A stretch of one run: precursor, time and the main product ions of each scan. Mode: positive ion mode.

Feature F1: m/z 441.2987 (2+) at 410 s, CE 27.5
1. 65.669 / 8%
2. 96.963 / 3%
3. 102.092 / 3%
4. 123.117 / 3%
5. 216.124 / 3%
6. 315.157 / 9%
7. 334.727 / 3%
8. 380.389 / 4%
9. 441.299 / 100%
10. 482.324 / 2%

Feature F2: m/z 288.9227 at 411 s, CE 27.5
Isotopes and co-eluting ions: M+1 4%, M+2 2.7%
1. 90.977 / 100%
2. 220.935 / 12%

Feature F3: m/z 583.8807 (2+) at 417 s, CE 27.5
1. 84.081 / 33%
2. 102.092 / 78%
3. 123.117 / 49%
4. 158.964 / 41%
5. 164.921 / 27%
6. 202.108 / 40%
7. 216.123 / 92%
8. 226.952 / 100%
9. 243.942 / 49%
10. 583.878 / 26%

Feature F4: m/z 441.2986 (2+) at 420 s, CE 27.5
1. 65.624 / 8%
2. 65.626 / 4%
3. 96.965 / 4%
4. 102.092 / 4%
5. 216.123 / 4%
6. 315.157 / 8%
7. 334.728 / 4%
8. 356.331 / 5%
9. 380.389 / 7%
10. 441.298 / 100%

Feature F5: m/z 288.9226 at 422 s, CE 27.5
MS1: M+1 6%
1. 90.977 / 100%
2. 96.964 / 2%
3. 220.935 / 11%

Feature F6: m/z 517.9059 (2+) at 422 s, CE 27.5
1. 81.071 / 18%
2. 102.092 / 100%
3. 123.117 / 34%
4. 202.108 / 27%
5. 284.186 / 18%
6. 311.295 / 14%
7. 368.353 / 92%
8. 369.357 / 16%
9. 517.904 / 27%
10. 585.376 / 31%

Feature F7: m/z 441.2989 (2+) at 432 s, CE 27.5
1. 90.977 / 5%
2. 96.962 / 6%
3. 102.092 / 4%
4. 123.117 / 4%
5. 216.123 / 4%
6. 220.935 / 4%
7. 315.158 / 10%
8. 334.728 / 8%
9. 380.390 / 7%
10. 441.298 / 100%

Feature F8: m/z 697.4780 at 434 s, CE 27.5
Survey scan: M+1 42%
1. 65.935 / 2%
2. 65.937 / 1%
3. 96.963 / 1%
4. 357.148 / 1%
5. 419.289 / 3%
6. 425.135 / 1%
7. 697.478 / 100%

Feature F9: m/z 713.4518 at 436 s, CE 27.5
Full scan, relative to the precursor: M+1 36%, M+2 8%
1. 57.071 / 17%
2. 96.964 / 58%
3. 135.117 / 15%
4. 216.123 / 20%
5. 232.183 / 15%
6. 259.170 / 25%
7. 260.173 / 26%
8. 288.922 / 41%
9. 362.185 / 22%
10. 713.450 / 100%

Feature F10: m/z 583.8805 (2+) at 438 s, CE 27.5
1. 84.082 / 27%
2. 102.092 / 77%
3. 123.117 / 44%
4. 158.964 / 46%
5. 202.108 / 33%
6. 216.124 / 78%
7. 226.952 / 100%
8. 243.942 / 33%
9. 284.186 / 20%
10. 334.728 / 21%

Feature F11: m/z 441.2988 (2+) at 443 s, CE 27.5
1. 66.303 / 10%
2. 90.977 / 5%
3. 96.964 / 5%
4. 102.092 / 4%
5. 123.117 / 4%
6. 216.123 / 4%
7. 315.157 / 9%
8. 334.728 / 5%
9. 380.389 / 5%
10. 441.298 / 100%

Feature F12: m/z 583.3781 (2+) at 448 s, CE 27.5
1. 102.092 / 51%
2. 123.117 / 34%
3. 202.108 / 26%
4. 216.123 / 69%
5. 226.952 / 28%
6. 334.728 / 22%
7. 468.240 / 25%
8. 476.318 / 21%
9. 538.318 / 100%
10. 583.379 / 32%

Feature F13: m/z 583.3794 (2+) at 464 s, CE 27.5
1. 84.081 / 29%
2. 102.092 / 82%
3. 123.117 / 54%
4. 158.964 / 52%
5. 164.921 / 31%
6. 202.108 / 34%
7. 216.124 / 68%
8. 226.952 / 100%
9. 243.942 / 47%
10. 476.318 / 28%

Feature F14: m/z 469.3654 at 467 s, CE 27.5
1. 57.071 / 3%
2. 89.060 / 6%
3. 96.965 / 3%
4. 133.086 / 4%
5. 171.006 / 27%
6. 189.016 / 56%
7. 231.063 / 6%
8. 329.173 / 100%
9. 343.132 / 3%
10. 469.366 / 17%

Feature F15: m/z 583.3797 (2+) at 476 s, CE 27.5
1. 84.081 / 18%
2. 90.977 / 24%
3. 102.092 / 64%
4. 123.117 / 34%
5. 158.964 / 36%
6. 164.921 / 22%
7. 202.108 / 26%
8. 216.124 / 70%
9. 226.952 / 100%
10. 243.942 / 31%

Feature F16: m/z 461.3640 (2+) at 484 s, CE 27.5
1. 66.366 / 27%
2. 71.086 / 97%
3. 85.102 / 100%
4. 89.060 / 35%
5. 96.965 / 13%
6. 99.117 / 13%
7. 120.988 / 16%
8. 133.086 / 36%
9. 135.117 / 25%
10. 149.024 / 42%

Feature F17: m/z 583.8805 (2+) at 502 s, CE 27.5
1. 102.092 / 77%
2. 123.117 / 50%
3. 158.964 / 27%
4. 184.170 / 31%
5. 202.108 / 35%
6. 216.124 / 71%
7. 226.952 / 100%
8. 243.942 / 31%
9. 369.356 / 38%
10. 375.768 / 35%

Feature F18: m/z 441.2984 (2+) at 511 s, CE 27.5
1. 66.363 / 11%
2. 66.366 / 4%
3. 83.086 / 4%
4. 90.977 / 5%
5. 96.965 / 5%
6. 102.092 / 5%
7. 123.117 / 4%
8. 216.124 / 5%
9. 315.156 / 9%
10. 441.298 / 100%

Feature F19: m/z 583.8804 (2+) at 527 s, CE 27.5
1. 84.081 / 33%
2. 90.977 / 29%
3. 102.092 / 77%
4. 123.117 / 56%
5. 158.964 / 51%
6. 202.108 / 46%
7. 216.123 / 92%
8. 226.952 / 100%
9. 243.942 / 44%
10. 476.316 / 26%

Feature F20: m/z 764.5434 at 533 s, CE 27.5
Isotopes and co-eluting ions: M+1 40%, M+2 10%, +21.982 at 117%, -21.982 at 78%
1. 65.966 / 5%
2. 71.086 / 3%
3. 81.071 / 2%
4. 83.086 / 2%
5. 95.086 / 3%
6. 176.993 / 4%
7. 184.074 / 22%
8. 195.003 / 100%
9. 570.548 / 9%
10. 592.530 / 3%

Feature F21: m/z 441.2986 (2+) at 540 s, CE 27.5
1. 66.299 / 6%
2. 66.301 / 6%
3. 89.060 / 4%
4. 90.977 / 5%
5. 96.965 / 5%
6. 102.092 / 6%
7. 125.097 / 4%
8. 315.156 / 10%
9. 334.728 / 6%
10. 441.298 / 100%

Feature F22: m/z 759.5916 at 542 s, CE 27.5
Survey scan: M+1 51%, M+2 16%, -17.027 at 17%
1. 57.071 / 9%
2. 71.086 / 7%
3. 86.097 / 5%
4. 95.086 / 8%
5. 96.963 / 16%
6. 109.102 / 5%
7. 184.074 / 100%
8. 185.077 / 31%
9. 186.078 / 16%
10. 570.549 / 51%

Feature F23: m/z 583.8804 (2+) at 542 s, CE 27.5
1. 84.081 / 30%
2. 90.977 / 28%
3. 102.092 / 66%
4. 123.117 / 58%
5. 158.964 / 41%
6. 202.108 / 37%
7. 216.124 / 95%
8. 226.952 / 100%
9. 243.942 / 48%
10. 583.880 / 39%

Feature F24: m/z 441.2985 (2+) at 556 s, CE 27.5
1. 66.476 / 6%
2. 66.477 / 7%
3. 83.086 / 4%
4. 96.964 / 6%
5. 102.092 / 4%
6. 123.117 / 4%
7. 216.124 / 4%
8. 220.935 / 4%
9. 315.157 / 8%
10. 441.299 / 100%

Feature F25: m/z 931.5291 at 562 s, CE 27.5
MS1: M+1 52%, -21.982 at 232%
1. 268.980 / 3%
2. 286.991 / 100%
3. 305.001 / 6%
4. 347.048 / 2%
5. 465.236 / 2%
6. 485.205 / 4%
7. 931.530 / 18%

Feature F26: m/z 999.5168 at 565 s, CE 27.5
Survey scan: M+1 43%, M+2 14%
1. 96.963 / 2%
2. 268.980 / 3%
3. 286.991 / 100%
4. 305.001 / 6%
5. 308.973 / 5%
6. 328.017 / 2%
7. 347.048 / 2%
8. 485.206 / 3%
9. 931.530 / 44%

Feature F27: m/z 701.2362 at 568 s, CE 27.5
1. 86.097 / 5%
2. 91.058 / 13%
3. 184.074 / 100%
4. 285.010 / 7%
5. 299.062 / 8%
6. 300.063 / 7%
7. 355.070 / 12%
8. 356.071 / 11%
9. 359.029 / 6%
10. 360.030 / 5%

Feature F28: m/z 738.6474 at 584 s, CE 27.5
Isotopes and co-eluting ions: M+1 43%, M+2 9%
1. 86.097 / 6%
2. 184.074 / 100%

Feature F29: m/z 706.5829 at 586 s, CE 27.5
1. 86.097 / 5%
2. 184.074 / 100%
3. 185.077 / 3%
4. 186.078 / 3%

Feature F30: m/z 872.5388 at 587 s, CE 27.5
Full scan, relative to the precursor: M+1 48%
1. 69.054 / 4%
2. 71.074 / 2%
3. 86.097 / 26%
4. 146.982 / 44%
5. 313.274 / 7%
6. 489.239 / 4%
7. 599.505 / 10%
8. 621.487 / 100%
9. 745.479 / 23%
10. 804.553 / 13%

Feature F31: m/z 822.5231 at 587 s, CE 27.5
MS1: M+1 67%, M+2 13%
1. 86.097 / 38%
2. 95.086 / 4%
3. 146.982 / 100%
4. 162.956 / 4%
5. 184.074 / 9%
6. 207.040 / 5%
7. 549.489 / 33%
8. 571.471 / 68%
9. 695.464 / 32%
10. 754.537 / 21%

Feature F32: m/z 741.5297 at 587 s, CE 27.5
1. 86.097 / 14%
2. 146.982 / 3%
3. 162.956 / 13%
4. 184.074 / 100%
5. 185.077 / 16%
6. 186.078 / 4%

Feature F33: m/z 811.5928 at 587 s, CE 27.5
1. 86.097 / 11%
2. 120.967 / 30%
3. 184.074 / 95%
4. 185.077 / 29%
5. 186.078 / 19%
6. 207.999 / 100%
7. 209.002 / 8%
8. 543.495 / 11%
9. 604.540 / 14%
10. 667.488 / 9%

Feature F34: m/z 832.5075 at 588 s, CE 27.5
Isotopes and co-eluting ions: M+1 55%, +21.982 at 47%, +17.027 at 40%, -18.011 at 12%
1. 86.097 / 18%
2. 124.938 / 6%
3. 142.948 / 10%
4. 146.982 / 24%
5. 184.074 / 56%
6. 461.205 / 34%
7. 465.236 / 13%
8. 648.505 / 6%
9. 649.509 / 22%
10. 745.477 / 100%

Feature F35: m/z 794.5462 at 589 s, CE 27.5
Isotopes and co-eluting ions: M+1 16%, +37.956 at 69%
1. 86.097 / 31%
2. 87.100 / 4%
3. 146.982 / 22%
4. 184.074 / 62%
5. 185.077 / 10%
6. 542.492 / 22%
7. 543.495 / 100%
8. 666.485 / 8%
9. 667.488 / 59%
10. 726.561 / 11%

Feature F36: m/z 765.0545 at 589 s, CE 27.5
1. 86.097 / 17%
2. 95.086 / 2%
3. 125.000 / 3%
4. 146.982 / 12%
5. 184.074 / 100%
6. 185.077 / 2%
7. 210.070 / 3%
8. 542.492 / 12%
9. 621.487 / 9%
10. 666.485 / 5%

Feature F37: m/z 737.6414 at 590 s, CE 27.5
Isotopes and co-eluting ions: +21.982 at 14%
1. 86.097 / 6%
2. 184.074 / 100%

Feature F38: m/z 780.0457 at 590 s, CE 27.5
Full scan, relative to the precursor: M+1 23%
1. 86.097 / 39%
2. 95.086 / 4%
3. 146.982 / 100%
4. 184.074 / 29%
5. 207.040 / 6%
6. 571.471 / 4%
7. 575.505 / 19%
8. 597.487 / 41%
9. 621.486 / 7%
10. 721.480 / 6%

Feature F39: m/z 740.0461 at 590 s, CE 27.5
1. 86.097 / 6%
2. 125.000 / 2%
3. 184.074 / 100%
4. 185.077 / 12%

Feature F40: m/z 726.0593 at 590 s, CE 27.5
1. 71.074 / 3%
2. 86.097 / 36%
3. 146.982 / 36%
4. 502.500 / 4%
5. 542.492 / 100%
6. 543.495 / 22%
7. 666.485 / 23%
8. 667.488 / 7%

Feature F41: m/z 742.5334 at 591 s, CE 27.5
1. 86.097 / 12%
2. 146.982 / 2%
3. 162.956 / 11%
4. 184.074 / 100%
5. 185.077 / 10%
6. 186.078 / 5%

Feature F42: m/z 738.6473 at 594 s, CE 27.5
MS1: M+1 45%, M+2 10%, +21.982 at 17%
1. 86.097 / 6%
2. 184.074 / 100%

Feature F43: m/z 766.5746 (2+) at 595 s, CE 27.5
1. 125.000 / 3%
2. 146.982 / 3%
3. 184.074 / 100%
4. 625.520 / 2%

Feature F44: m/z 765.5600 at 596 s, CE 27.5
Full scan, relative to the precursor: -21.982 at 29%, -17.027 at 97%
1. 86.097 / 13%
2. 146.982 / 9%
3. 184.074 / 100%
4. 185.077 / 13%
5. 542.492 / 7%
6. 543.495 / 3%
7. 621.486 / 3%
8. 666.486 / 3%

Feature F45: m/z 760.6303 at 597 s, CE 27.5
1. 86.097 / 8%
2. 125.000 / 2%
3. 184.074 / 100%
4. 185.077 / 24%
5. 186.078 / 9%
6. 577.564 / 6%

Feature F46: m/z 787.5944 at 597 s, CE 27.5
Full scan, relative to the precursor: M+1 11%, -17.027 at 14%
1. 86.097 / 8%
2. 87.101 / 2%
3. 125.000 / 2%
4. 184.074 / 100%
5. 185.077 / 33%
6. 186.078 / 22%
7. 187.081 / 3%

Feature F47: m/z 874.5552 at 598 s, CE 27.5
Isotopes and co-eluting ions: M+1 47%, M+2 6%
1. 81.071 / 3%
2. 86.097 / 35%
3. 95.086 / 3%
4. 146.982 / 96%
5. 207.040 / 4%
6. 465.239 / 4%
7. 601.520 / 28%
8. 623.502 / 100%
9. 747.495 / 31%
10. 806.568 / 18%

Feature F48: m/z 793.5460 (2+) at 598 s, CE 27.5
1. 146.982 / 39%
2. 184.074 / 100%
3. 185.077 / 19%
4. 186.078 / 7%
5. 542.492 / 77%
6. 597.487 / 16%
7. 623.502 / 17%
8. 666.485 / 81%
9. 721.479 / 6%
10. 725.558 / 30%

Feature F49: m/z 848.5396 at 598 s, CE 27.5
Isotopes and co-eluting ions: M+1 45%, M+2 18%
1. 81.071 / 3%
2. 86.097 / 37%
3. 95.086 / 4%
4. 146.982 / 100%
5. 207.040 / 5%
6. 465.239 / 3%
7. 575.505 / 29%
8. 597.487 / 89%
9. 721.479 / 30%
10. 780.553 / 19%

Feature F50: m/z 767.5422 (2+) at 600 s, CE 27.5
1. 146.982 / 14%
2. 184.074 / 100%
3. 185.077 / 13%
4. 339.290 / 12%
5. 340.294 / 11%
6. 571.471 / 6%
7. 597.486 / 7%
8. 626.524 / 23%
9. 695.463 / 3%
10. 721.479 / 3%

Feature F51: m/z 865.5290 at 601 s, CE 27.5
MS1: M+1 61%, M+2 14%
1. 86.097 / 34%
2. 146.982 / 100%
3. 162.956 / 5%
4. 207.040 / 4%
5. 465.240 / 5%
6. 575.505 / 25%
7. 597.487 / 87%
8. 624.506 / 6%
9. 721.479 / 36%
10. 780.553 / 25%

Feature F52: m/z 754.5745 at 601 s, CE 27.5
1. 81.071 / 4%
2. 83.086 / 4%
3. 86.097 / 37%
4. 95.086 / 5%
5. 146.982 / 100%
6. 184.074 / 73%
7. 207.040 / 6%
8. 549.489 / 23%
9. 571.471 / 38%
10. 695.464 / 8%

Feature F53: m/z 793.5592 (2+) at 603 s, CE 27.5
1. 146.982 / 100%
2. 184.074 / 81%
3. 542.492 / 31%
4. 597.487 / 48%
5. 598.490 / 21%
6. 623.502 / 47%
7. 624.506 / 21%
8. 666.485 / 28%
9. 721.479 / 18%
10. 747.494 / 16%

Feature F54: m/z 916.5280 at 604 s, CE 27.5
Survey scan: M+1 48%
1. 81.071 / 4%
2. 86.097 / 41%
3. 95.086 / 3%
4. 146.982 / 100%
5. 207.040 / 6%
6. 465.238 / 4%
7. 575.505 / 29%
8. 597.487 / 96%
9. 721.479 / 40%
10. 780.553 / 29%

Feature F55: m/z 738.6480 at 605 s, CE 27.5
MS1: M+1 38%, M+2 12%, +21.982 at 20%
1. 86.097 / 5%
2. 184.074 / 100%

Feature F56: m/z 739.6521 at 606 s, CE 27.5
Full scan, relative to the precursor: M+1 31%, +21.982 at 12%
1. 86.097 / 7%
2. 125.000 / 3%
3. 184.074 / 100%
4. 185.077 / 12%
5. 556.508 / 5%

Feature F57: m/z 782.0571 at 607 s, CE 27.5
1. 86.097 / 23%
2. 87.100 / 3%
3. 95.086 / 3%
4. 146.982 / 54%
5. 147.985 / 3%
6. 184.074 / 100%
7. 576.508 / 6%
8. 597.486 / 3%
9. 598.490 / 15%
10. 599.493 / 5%

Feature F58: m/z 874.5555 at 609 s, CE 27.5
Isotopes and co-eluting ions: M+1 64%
1. 81.071 / 3%
2. 86.097 / 41%
3. 95.086 / 3%
4. 146.982 / 100%
5. 207.040 / 4%
6. 465.239 / 3%
7. 601.521 / 27%
8. 623.502 / 92%
9. 747.495 / 33%
10. 806.568 / 20%

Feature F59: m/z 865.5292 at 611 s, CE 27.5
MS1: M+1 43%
1. 86.097 / 37%
2. 95.086 / 3%
3. 146.982 / 100%
4. 207.040 / 5%
5. 465.241 / 4%
6. 575.505 / 28%
7. 597.487 / 85%
8. 624.505 / 6%
9. 721.479 / 36%
10. 780.553 / 23%

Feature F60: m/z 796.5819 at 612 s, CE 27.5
1. 86.097 / 14%
2. 162.956 / 14%
3. 184.074 / 100%

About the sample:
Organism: Homo sapiens
Instrument: Thermo Q Exactive Orbitrap
Study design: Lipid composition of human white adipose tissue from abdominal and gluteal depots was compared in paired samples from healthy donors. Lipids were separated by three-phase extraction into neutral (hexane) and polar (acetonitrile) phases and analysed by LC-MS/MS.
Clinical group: healthy
Material: adipose tissue
Extract: acetonitrile phase (polar lipids)
Sample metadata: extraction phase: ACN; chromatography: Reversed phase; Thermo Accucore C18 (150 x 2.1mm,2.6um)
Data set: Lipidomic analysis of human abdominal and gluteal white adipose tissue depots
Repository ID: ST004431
